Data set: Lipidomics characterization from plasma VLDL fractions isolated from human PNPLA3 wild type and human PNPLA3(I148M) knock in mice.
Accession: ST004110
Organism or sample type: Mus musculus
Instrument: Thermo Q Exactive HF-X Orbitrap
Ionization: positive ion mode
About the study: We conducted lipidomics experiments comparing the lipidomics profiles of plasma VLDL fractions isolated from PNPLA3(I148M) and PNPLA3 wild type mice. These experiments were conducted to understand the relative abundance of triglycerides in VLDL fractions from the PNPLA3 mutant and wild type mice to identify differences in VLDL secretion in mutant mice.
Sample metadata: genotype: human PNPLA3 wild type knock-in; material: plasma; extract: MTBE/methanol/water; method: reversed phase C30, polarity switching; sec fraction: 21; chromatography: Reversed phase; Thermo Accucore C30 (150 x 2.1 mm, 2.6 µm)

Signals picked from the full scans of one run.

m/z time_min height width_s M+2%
770.6894 23.58 3.6e5 123 -
518.2601 23.58 1.8e5 61 -
524.3676 23.58 1.8e5 34 -
769.6920 23.58 1.5e5 6 -
269.1226 23.58 1.3e5 8 -
207.0852 23.59 3.9e5 148 -
378.3213 23.59 1.9e5 4 -
830.7104 23.59 1.7e5 39 -
339.1775 23.59 1.6e5 58 -
224.8495 23.59 1.6e5 31 -
791.6898 23.59 1.6e5 19 -
263.1866 23.59 1.5e5 16 -
638.6280 23.59 1.4e5 5 -
706.6423 23.59 1.3e5 16 -
499.4041 23.61 1.4e5 9 -
255.2179 23.62 1.8e5 27 -
429.3189 23.62 1.6e5 44 -
273.1310 23.62 1.3e5 10 -
875.7555 23.64 2.1e5 59 -
757.6934 23.64 1.9e5 30 -
277.2021 23.64 1.8e5 66 -
407.3347 23.64 1.8e5 50 -
739.7043 23.64 1.5e5 11 -
390.2979 23.65 2.8e5 144 -
325.2598 23.65 1.4e5 12 -
252.1452 23.65 1.3e5 7 -
688.6401 23.67 5.6e5 145 -
1126.1223 23.67 2.0e5 58 -
1071.9398 23.67 1.8e5 41 -
874.7860 23.67 1.6e5 20 -
251.1253 23.67 1.6e5 39 -
242.1248 23.67 1.2e5 6 -
266.1476 23.68 2.0e5 127 -
210.0851 23.68 1.9e5 55 -
240.1530 23.68 1.5e5 7 -
815.7178 23.68 1.5e5 8 -
287.1467 23.70 2.4e5 144 -
740.7016 23.70 2.1e5 37 -
341.2300 23.70 1.6e5 32 -
264.1812 23.70 1.5e5 21 -
798.7198 23.70 1.3e5 6 -
267.1435 23.71 1.8e5 72 -
743.6781 23.71 1.5e5 19 -
936.8960 23.72 2.3e5 7 -
669.6283 23.72 1.7e5 14 -
1154.1523 23.72 1.4e5 6 -
1022.1036 23.75 1.6e5 6 -
476.3068 23.75 1.5e5 9 -
440.3139 23.77 1.8e5 41 -
335.9782 23.77 1.8e5 14 -
475.3937 23.77 1.6e5 17 -
965.0364 23.77 1.6e5 25 -
252.1813 23.78 1.5e5 11 -
216.1457 23.78 1.4e5 16 -
310.1123 23.78 1.3e5 8 -
785.6885 23.80 3.0e5 149 -
283.1874 23.80 1.7e5 25 -
279.1573 23.80 1.5e5 11 -
281.2335 23.80 1.3e5 17 -
533.5407 23.80 1.3e5 19 -
270.1560 23.80 1.3e5 8 -
452.3582 23.81 2.0e5 103 -
406.2931 23.81 1.9e5 74 -
361.2328 23.81 1.5e5 6 -
238.1914 23.81 1.4e5 5 -
986.8903 23.83 3.7e5 132 -
301.1263 23.83 2.1e5 131 -
321.2643 23.83 1.5e5 18 -
293.1968 23.83 1.5e5 4 -
232.1656 23.83 1.4e5 10 -
361.0332 23.83 1.4e5 9 -
313.1167 23.84 2.8e5 220 -
360.3237 23.84 2.4e5 117 -
278.1601 23.84 1.8e5 62 -
378.3211 23.84 1.8e5 13 -
766.7174 23.86 2.6e5 145 -
276.1569 23.86 1.5e5 13 -
801.4950 23.86 1.4e5 22 -
245.1361 23.86 1.4e5 12 -
242.1248 23.86 1.4e5 8 -
406.3291 23.87 4.3e5 144 -
357.1520 23.87 1.4e5 17 -
309.1535 23.88 1.6e5 11 -
341.1934 23.88 1.5e5 17 -
469.3934 23.90 1.7e5 53 -
207.1493 23.90 1.6e5 78 -
875.7548 23.91 1.9e5 7 -
293.2086 23.91 1.6e5 17 -
291.2539 23.91 1.5e5 42 -
225.2074 23.91 1.4e5 24 -
288.1302 23.91 1.3e5 16 -
309.1305 23.93 2.4e5 148 -
332.1489 23.93 1.9e5 18 -
233.1010 23.93 1.7e5 20 -
224.1503 23.93 1.5e5 5 -
743.6785 23.93 1.3e5 9 -
994.0716 23.94 1.4e5 26 -
272.1857 23.94 1.4e5 35 -
600.4688 23.94 1.4e5 10 -
537.5060 23.96 1.4e5 8 -
947.9147 23.96 1.4e5 12 -
413.3238 23.96 1.3e5 10 -
212.1758 23.97 1.9e5 64 -
273.1920 23.97 1.2e5 5 -
894.8853 23.99 4.7e5 8 -
1154.1536 23.99 1.8e5 12 -
393.2974 23.99 1.4e5 8 -
320.1466 23.99 1.3e5 6 -
689.6435 24.00 1.5e5 15 -
222.1714 24.00 1.5e5 24 -
706.5947 24.00 1.4e5 8 -
969.8906 24.00 1.4e5 11 -
757.6929 24.02 1.6e5 12 -
240.1532 24.02 1.3e5 7 -
791.6905 24.02 1.3e5 7 -
419.3152 24.03 1.9e5 19 -
238.1915 24.03 1.6e5 16 -
475.3934 24.03 1.5e5 10 -
310.1122 24.03 1.4e5 21 -
305.1575 24.03 1.4e5 10 -
357.1519 24.03 1.3e5 10 -
343.2457 24.05 2.0e5 62 -
340.3323 24.05 2.0e5 123 -
294.1552 24.05 1.9e5 111 -
293.1722 24.05 1.7e5 28 -
338.2175 24.05 1.6e5 49 -
466.3758 24.05 1.3e5 10 -
361.2331 24.05 1.3e5 5 -
261.1962 24.06 2.0e5 107 -
432.2807 24.06 1.7e5 52 -
1155.1551 24.06 1.6e5 12 -
430.3645 24.06 1.4e5 14 -
440.3140 24.07 1.8e5 45 -
211.1441 24.07 1.2e5 12 -
204.1596 24.09 2.3e5 113 -
769.6926 24.09 1.6e5 4 -
354.2851 24.09 1.2e5 10 -
686.4398 24.10 1.9e5 34 -
329.2447 24.10 1.5e5 9 -
477.4786 24.10 1.3e5 13 -
787.6878 24.12 2.9e5 102 -
309.1535 24.12 1.8e5 12 -
271.1764 24.12 1.7e5 34 -
339.2140 24.12 1.7e5 17 -
217.1198 24.12 1.6e5 48 -
281.2336 24.12 1.4e5 18 -
235.1915 24.12 1.4e5 9 -
365.2293 24.13 1.1e5 12 -
549.4823 24.15 1.6e5 11 -
216.1457 24.15 1.5e5 4 -
365.1551 24.15 1.3e5 16 -
323.2190 24.15 1.3e5 4 -
266.1729 24.16 3.2e5 145 -
381.3405 24.16 2.0e5 24 -
361.2330 24.16 1.7e5 8 -
305.1576 24.16 1.4e5 8 -
257.0704 24.16 1.1e5 6 -
293.1971 24.16 1.1e5 5 -
1021.0995 24.18 2.2e5 144 -
725.6878 24.18 1.5e5 17 -
282.1921 24.18 1.2e5 10 -
213.1097 24.19 4.3e5 155 -
746.6612 24.19 2.1e5 72 -
232.1655 24.19 1.7e5 23 -
339.2503 24.19 1.5e5 24 -
295.1512 24.19 1.4e5 8 -
364.3054 24.19 1.2e5 9 -
243.0194 24.19 1.2e5 7 -
335.2190 24.21 1.7e5 12 -
325.2599 24.21 1.5e5 14 -
269.2106 24.21 1.2e5 8 -
257.1361 24.22 1.8e5 86 -
209.1649 24.22 1.5e5 11 -
288.2533 24.22 1.5e5 50 -
414.2698 24.22 1.5e5 16 -
349.2344 24.22 1.4e5 10 -
222.1349 24.23 1.8e5 71 -
815.7164 24.23 1.3e5 8 -
233.1010 24.23 1.3e5 6 -
203.1504 24.23 1.2e5 9 -
264.1812 24.25 1.4e5 6 -
392.3135 24.26 4.4e5 144 -
546.2856 24.26 4.2e5 230 -
278.2690 24.26 1.8e5 31 -
229.1049 24.26 1.7e5 142 -
475.3936 24.26 1.4e5 10 -
320.2559 24.28 2.0e5 143 -
218.1082 24.28 1.7e5 14 -
453.3982 24.28 1.6e5 23 -
542.4264 24.28 1.6e5 7 -
600.4690 24.28 1.2e5 12 -
509.4748 24.28 1.2e5 8 -
373.1834 24.29 1.8e5 40 -
407.3348 24.29 1.7e5 38 -
251.1251 24.29 1.4e5 8 -
443.1831 24.31 4.4e5 146 -
406.2931 24.31 2.1e5 22 -
730.6564 24.31 1.9e5 6 -
563.5338 24.31 1.8e5 11 -
293.1722 24.31 1.7e5 45 -
